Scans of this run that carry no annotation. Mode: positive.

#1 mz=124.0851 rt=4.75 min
```
peak(83.066, 37);
peak(84.043, 55);
peak(84.960, 29);
peak(113.962, 26);
peak(124.086, 999)
```

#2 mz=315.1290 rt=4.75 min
```
peak(84.961, 35);
peak(105.033, 118);
peak(117.071, 34);
peak(149.059, 999);
peak(150.039, 42);
peak(150.065, 121);
peak(153.132, 26);
peak(161.102, 34);
peak(190.042, 35);
peak(190.963, 39);
peak(213.029, 63);
peak(215.025, 27);
peak(241.014, 26);
peak(249.105, 27);
peak(272.918, 56);
peak(273.010, 29);
peak(279.232, 32);
peak(290.106, 35);
peak(296.964, 60);
peak(300.193, 34);
peak(301.016, 45)
```

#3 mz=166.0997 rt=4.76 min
```
peak(84.047, 84);
peak(84.960, 383);
peak(91.054, 87);
peak(102.970, 161);
peak(124.055, 84);
peak(124.088, 544);
peak(125.063, 93);
peak(125.979, 64);
peak(138.103, 84);
peak(138.997, 103);
peak(143.996, 171);
peak(145.018, 64);
peak(148.082, 61);
peak(149.086, 132);
peak(150.061, 58);
peak(150.990, 74);
peak(162.009, 219);
peak(166.099, 999)
```

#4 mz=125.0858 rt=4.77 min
```
peak(84.958, 999);
peak(85.038, 198);
peak(86.082, 281);
peak(102.971, 781)
```

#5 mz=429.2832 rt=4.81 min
```
peak(94.079, 68);
peak(132.960, 58);
peak(168.039, 87);
peak(191.025, 78);
peak(210.934, 78);
peak(219.969, 113);
peak(227.068, 78);
peak(268.053, 68);
peak(281.135, 55);
peak(286.995, 126);
peak(288.996, 58);
peak(298.107, 68);
peak(305.934, 68);
peak(336.925, 91);
peak(342.998, 58);
peak(351.128, 84);
peak(354.916, 103);
peak(358.219, 65);
peak(384.015, 68);
peak(387.882, 103);
peak(388.242, 126);
peak(391.079, 52);
peak(402.185, 71);
peak(406.496, 113);
peak(406.980, 103);
peak(410.461, 65);
peak(414.004, 78);
peak(426.283, 55);
peak(427.246, 78);
peak(429.282, 999)
```

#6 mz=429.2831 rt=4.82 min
```
peak(97.991, 83);
peak(123.083, 53);
peak(138.032, 110);
peak(154.934, 57);
peak(182.068, 90);
peak(222.960, 93);
peak(227.118, 77);
peak(233.100, 87);
peak(239.127, 70);
peak(243.051, 80);
peak(256.871, 107);
peak(264.968, 87);
peak(281.005, 107);
peak(284.891, 113);
peak(296.911, 73);
peak(324.317, 57);
peak(337.210, 87);
peak(351.977, 53);
peak(356.014, 80);
peak(357.824, 83);
peak(363.877, 80);
peak(375.018, 60);
peak(384.974, 70);
peak(407.178, 53);
peak(417.014, 67);
peak(427.002, 53);
peak(429.286, 999)
```

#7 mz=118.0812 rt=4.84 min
```
peak(91.058, 999)
```

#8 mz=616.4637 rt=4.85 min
```
peak(117.091, 718);
peak(123.993, 252);
peak(125.991, 267);
peak(153.002, 259);
peak(175.136, 999);
peak(176.128, 252);
peak(204.974, 348);
peak(210.918, 222);
peak(212.040, 267);
peak(212.913, 296);
peak(214.997, 229);
peak(233.175, 629);
peak(234.190, 222);
peak(243.947, 548);
peak(245.938, 377);
peak(246.916, 252);
peak(248.916, 267);
peak(264.930, 296);
peak(285.937, 348);
peak(290.929, 355);
peak(291.215, 341);
peak(307.960, 259);
peak(309.889, 229);
peak(329.962, 244);
peak(331.950, 289);
peak(337.115, 281);
peak(349.969, 400);
peak(350.955, 244);
peak(373.977, 296);
peak(413.967, 274);
peak(455.985, 281);
peak(475.988, 622);
peak(477.989, 318);
peak(493.794, 229);
peak(540.014, 274);
peak(599.435, 807)
```

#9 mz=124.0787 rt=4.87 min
```
peak(110.031, 999);
peak(114.960, 787)
```

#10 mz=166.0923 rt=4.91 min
```
peak(84.955, 116);
peak(85.037, 97);
peak(102.974, 70);
peak(124.062, 85);
peak(124.087, 999);
peak(125.089, 94);
peak(143.996, 55);
peak(156.975, 64);
peak(162.011, 79);
peak(166.095, 366)
```

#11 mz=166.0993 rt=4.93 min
```
peak(84.958, 176);
peak(102.971, 104);
peak(123.087, 65);
peak(124.086, 524);
peak(125.089, 182);
peak(125.982, 211);
peak(143.997, 286);
peak(146.976, 52);
peak(150.066, 104);
peak(151.006, 91);
peak(154.023, 104);
peak(155.972, 75);
peak(161.997, 59);
peak(162.010, 59);
peak(163.001, 59);
peak(166.099, 999)
```

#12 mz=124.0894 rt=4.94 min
```
peak(79.053, 51);
peak(124.087, 999)
```

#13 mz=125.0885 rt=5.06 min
```
peak(83.935, 186);
peak(84.043, 550);
peak(84.959, 999);
peak(97.074, 279);
peak(108.042, 186)
```

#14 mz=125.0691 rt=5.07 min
```
peak(84.044, 387);
peak(84.057, 677);
peak(84.960, 999);
peak(108.044, 483)
```

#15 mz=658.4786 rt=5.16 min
```
peak(80.947, 50);
peak(99.082, 56);
peak(99.990, 62);
peak(115.078, 94);
peak(117.091, 999);
peak(118.093, 56);
peak(126.968, 52);
peak(139.901, 50);
peak(153.059, 62);
peak(159.136, 66);
peak(173.119, 50);
peak(175.132, 527);
peak(176.132, 66);
peak(209.121, 54);
peak(215.156, 50);
peak(232.219, 52);
peak(233.178, 735);
peak(234.085, 50);
peak(234.182, 52);
peak(257.156, 52);
peak(291.189, 50);
peak(291.221, 218);
peak(293.220, 100);
peak(347.018, 64);
peak(349.255, 178);
peak(367.269, 106);
peak(407.305, 82);
peak(425.314, 78);
peak(483.379, 72);
peak(496.428, 58);
peak(516.596, 52);
peak(541.405, 56);
peak(611.037, 52);
peak(616.689, 62);
peak(653.039, 60);
peak(658.480, 88)
```

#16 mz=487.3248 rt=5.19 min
```
peak(82.949, 92);
peak(129.104, 65);
peak(140.995, 77);
peak(225.214, 71);
peak(245.117, 77);
peak(303.014, 68);
peak(313.270, 56);
peak(325.266, 59);
peak(333.960, 83);
peak(337.106, 71);
peak(337.955, 53);
peak(343.213, 59);
peak(368.037, 71);
peak(373.112, 74);
peak(377.058, 71);
peak(378.175, 65);
peak(382.844, 68);
peak(384.962, 77);
peak(397.222, 68);
peak(399.018, 50);
peak(406.069, 59);
peak(444.008, 71);
peak(449.961, 86);
peak(467.311, 59);
peak(472.339, 71);
peak(485.358, 100);
peak(487.324, 999)
```

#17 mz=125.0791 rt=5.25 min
```
peak(83.058, 238);
peak(84.057, 273);
peak(84.960, 273);
peak(125.082, 999)
```

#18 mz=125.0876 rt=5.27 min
```
peak(84.043, 346);
peak(84.959, 999);
peak(96.081, 213);
peak(102.964, 373);
peak(107.060, 307);
peak(120.981, 426)
```

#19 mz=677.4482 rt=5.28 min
```
peak(117.097, 86);
peak(159.004, 78);
peak(176.038, 49);
peak(239.238, 84);
peak(245.977, 76);
peak(272.091, 57);
peak(273.017, 49);
peak(311.916, 62);
peak(367.134, 51);
peak(379.234, 103);
peak(391.202, 62);
peak(411.888, 49);
peak(430.872, 81);
peak(450.966, 62);
peak(454.992, 62);
peak(455.932, 54);
peak(484.532, 111);
peak(501.009, 76);
peak(534.571, 62);
peak(556.498, 51);
peak(574.958, 54);
peak(582.931, 51);
peak(587.596, 54);
peak(600.111, 65);
peak(618.466, 78);
peak(623.121, 78);
peak(636.836, 54);
peak(637.018, 54);
peak(644.052, 76);
peak(646.523, 76);
peak(649.701, 59);
peak(653.003, 49);
peak(653.421, 57);
peak(654.946, 70);
peak(674.503, 73);
peak(677.446, 999)
```

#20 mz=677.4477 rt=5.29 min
```
peak(84.056, 32);
peak(175.137, 53);
peak(187.073, 28);
peak(201.004, 40);
peak(213.164, 32);
peak(272.013, 29);
peak(280.025, 37);
peak(296.170, 42);
peak(335.954, 36);
peak(337.110, 40);
peak(358.944, 40);
peak(364.401, 51);
peak(365.094, 57);
peak(365.141, 90);
peak(366.152, 53);
peak(371.150, 31);
peak(451.159, 37);
peak(469.829, 48);
peak(514.837, 31);
peak(539.446, 46);
peak(541.443, 51);
peak(545.531, 32);
peak(563.373, 32);
peak(581.118, 39);
peak(582.008, 63);
peak(604.359, 34);
peak(606.153, 42);
peak(627.969, 37);
peak(632.975, 37);
peak(634.031, 32);
peak(657.473, 39);
peak(666.253, 37);
peak(670.051, 37);
peak(674.500, 31);
peak(675.909, 34);
peak(677.446, 999)
```

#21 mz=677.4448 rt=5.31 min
```
peak(155.972, 51);
peak(172.013, 58);
peak(178.936, 100);
peak(178.997, 47);
peak(223.054, 42);
peak(265.022, 38);
peak(265.082, 38);
peak(312.053, 76);
peak(316.983, 36);
peak(337.099, 42);
peak(363.019, 36);
peak(365.128, 58);
peak(379.886, 47);
peak(418.893, 51);
peak(493.333, 56);
peak(512.815, 38);
peak(520.883, 47);
peak(538.484, 42);
peak(550.040, 53);
peak(552.999, 42);
peak(558.886, 42);
peak(562.826, 38);
peak(565.019, 60);
peak(592.959, 69);
peak(595.787, 36);
peak(596.593, 42);
peak(599.070, 42);
peak(631.725, 49);
peak(632.948, 56);
peak(637.037, 58);
peak(661.045, 53);
peak(665.763, 38);
peak(673.342, 40);
peak(673.926, 47);
peak(674.482, 38);
peak(677.442, 999)
```

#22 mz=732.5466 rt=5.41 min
```
peak(82.945, 68);
peak(117.092, 155);
peak(136.933, 76);
peak(167.108, 59);
peak(173.083, 56);
peak(175.132, 211);
peak(217.183, 93);
peak(218.964, 70);
peak(220.913, 68);
peak(228.971, 51);
peak(233.153, 56);
peak(263.061, 68);
peak(266.972, 82);
peak(304.896, 51);
peak(315.881, 68);
peak(366.994, 76);
peak(388.939, 82);
peak(402.408, 90);
peak(402.789, 59);
peak(432.088, 68);
peak(483.010, 65);
peak(515.048, 70);
peak(523.357, 62);
peak(526.975, 115);
peak(529.891, 53);
peak(545.384, 56);
peak(550.367, 56);
peak(551.101, 70);
peak(561.949, 59);
peak(650.374, 68);
peak(675.584, 68);
peak(716.515, 110);
peak(718.663, 113);
peak(729.195, 84);
peak(731.027, 53);
peak(732.539, 999)
```

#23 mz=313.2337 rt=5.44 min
```
peak(78.076, 55);
peak(105.034, 57);
peak(141.015, 92);
peak(145.069, 86);
peak(149.033, 100);
peak(149.061, 999);
peak(150.061, 52);
peak(176.940, 52);
peak(181.892, 80);
peak(254.065, 100);
peak(266.000, 52);
peak(268.097, 75);
peak(270.004, 57);
peak(279.237, 69);
peak(284.921, 95);
peak(290.807, 55);
peak(294.244, 49);
peak(311.274, 72);
peak(313.233, 494)
```

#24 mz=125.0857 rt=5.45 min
```
peak(84.961, 999);
peak(115.058, 214);
peak(120.982, 162)
```

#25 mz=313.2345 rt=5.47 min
```
peak(81.035, 80);
peak(105.034, 102);
peak(109.104, 78);
peak(111.949, 56);
peak(149.033, 49);
peak(149.060, 999);
peak(150.064, 53);
peak(187.007, 73);
peak(211.170, 46);
peak(220.018, 107);
peak(272.137, 68);
peak(273.007, 49);
peak(279.235, 97);
peak(300.060, 49);
peak(313.233, 382)
```

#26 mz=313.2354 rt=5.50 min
```
peak(104.871, 39);
peak(105.035, 60);
peak(117.994, 35);
peak(123.082, 88);
peak(148.050, 30);
peak(149.060, 999);
peak(150.062, 95);
peak(157.006, 36);
peak(163.812, 26);
peak(183.072, 50);
peak(216.078, 39);
peak(224.990, 27);
peak(249.172, 24);
peak(250.945, 47);
peak(277.217, 44);
peak(277.289, 30);
peak(279.895, 45);
peak(281.178, 32);
peak(284.806, 24);
peak(284.883, 54);
peak(295.239, 24);
peak(297.157, 27);
peak(311.151, 60);
peak(311.180, 88);
peak(313.235, 845)
```

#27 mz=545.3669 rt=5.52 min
```
peak(103.051, 96);
peak(118.001, 63);
peak(167.098, 77);
peak(198.975, 61);
peak(229.958, 77);
peak(243.025, 50);
peak(251.134, 77);
peak(261.139, 69);
peak(282.924, 107);
peak(285.951, 55);
peak(288.798, 55);
peak(289.046, 55);
peak(337.107, 50);
peak(354.222, 47);
peak(358.248, 55);
peak(395.185, 63);
peak(397.216, 58);
peak(413.929, 80);
peak(440.976, 91);
peak(454.876, 50);
peak(462.073, 96);
peak(478.040, 66);
peak(486.027, 85);
peak(494.507, 72);
peak(501.048, 58);
peak(509.110, 58);
peak(513.058, 63);
peak(521.026, 66);
peak(529.592, 88);
peak(542.621, 47);
peak(545.367, 999)
```

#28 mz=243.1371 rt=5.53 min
```
peak(110.103, 65);
peak(119.957, 62);
peak(168.984, 57);
peak(177.019, 133);
peak(181.154, 65);
peak(197.011, 51);
peak(215.036, 74);
peak(222.005, 85);
peak(222.984, 54);
peak(238.917, 54);
peak(243.136, 999)
```

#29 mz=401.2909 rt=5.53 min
```
peak(107.087, 71);
peak(115.958, 66);
peak(131.035, 44);
peak(139.988, 95);
peak(141.020, 51);
peak(155.081, 46);
peak(175.108, 58);
peak(184.076, 58);
peak(223.133, 61);
peak(247.925, 46);
peak(268.085, 63);
peak(269.944, 41);
peak(303.976, 49);
peak(304.894, 44);
peak(325.873, 49);
peak(341.204, 66);
peak(366.818, 46);
peak(377.024, 46);
peak(378.006, 51);
peak(379.988, 39);
peak(382.025, 80);
peak(383.035, 58);
peak(383.203, 73);
peak(399.223, 73);
peak(399.275, 90);
peak(399.307, 263);
peak(399.345, 46);
peak(401.285, 999)
```

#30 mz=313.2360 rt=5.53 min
```
peak(99.988, 54);
peak(125.099, 70);
peak(142.998, 64);
peak(149.029, 144);
peak(149.060, 999);
peak(159.018, 49);
peak(168.039, 51);
peak(168.859, 49);
peak(177.049, 57);
peak(195.031, 82);
peak(199.156, 41);
peak(205.065, 67);
peak(214.095, 62);
peak(231.060, 59);
peak(263.080, 72);
peak(266.986, 67);
peak(271.007, 51);
peak(271.109, 80);
peak(298.045, 46);
peak(313.232, 816)
```

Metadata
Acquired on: impact
Run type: blank
Method: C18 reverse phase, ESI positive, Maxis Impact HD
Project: Malawi Legume Study
